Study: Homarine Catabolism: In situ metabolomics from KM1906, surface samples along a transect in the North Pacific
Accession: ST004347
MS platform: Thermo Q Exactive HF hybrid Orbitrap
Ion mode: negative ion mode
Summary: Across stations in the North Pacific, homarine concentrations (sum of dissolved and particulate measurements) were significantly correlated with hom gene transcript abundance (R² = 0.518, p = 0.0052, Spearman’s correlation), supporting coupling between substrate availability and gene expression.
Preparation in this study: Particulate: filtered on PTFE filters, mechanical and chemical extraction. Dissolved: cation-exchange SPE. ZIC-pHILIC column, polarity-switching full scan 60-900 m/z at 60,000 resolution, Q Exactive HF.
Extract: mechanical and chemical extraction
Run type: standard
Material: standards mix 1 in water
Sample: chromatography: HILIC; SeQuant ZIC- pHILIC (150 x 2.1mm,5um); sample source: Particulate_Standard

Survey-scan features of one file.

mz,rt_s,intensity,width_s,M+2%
82.040,1128,1.9e5,4,-
186.078,1128,1.9e5,16,-
93.008,1128,1.9e5,9,-
98.024,1128,1.8e5,23,-
97.040,1128,1.8e5,5,-
177.078,1128,1.8e5,6,-
202.073,1128,1.6e5,11,-
138.066,1128,1.6e5,22,-
149.046,1128,1.5e5,16,-
172.062,1128,1.4e5,8,-
99.019,1128,1.3e5,6,-
111.019,1128,1.1e5,26,-
134.071,1128,8.7e4,30,-
140.046,1128,7.4e4,24,-
100.039,1128,7.4e4,35,-
120.019,1128,7.4e4,27,-
123.019,1128,7.2e4,12,-
139.050,1128,6.9e4,15,-
107.037,1128,6.5e4,13,-
203.093,1128,5.9e4,9,-
165.019,1128,5.9e4,9,-
72.008,1128,5.5e4,11,-
193.073,1128,5.1e4,5,-
61.036,1128,5.0e4,7,-
190.073,1128,9.2e4,43,-
230.967,1128,5.5e4,6,-
143.071,1128,5.1e4,7,-
228.089,1129,7.0e4,13,-
188.057,1129,7.0e4,10,-
132.019,1129,5.2e4,7,-
172.007,1130,5.3e4,5,-
72.992,1131,6.0e4,34,-
76.997,1131,5.6e4,16,-
123.961,1131,4.3e4,7,-
146.024,1132,5.7e4,11,-
311.169,1133,6.3e4,6,-
138.913,1133,5.7e4,19,-
261.913,1133,5.6e4,7,-
165.077,1133,4.7e4,10,-
143.071,1134,5.2e4,32,-
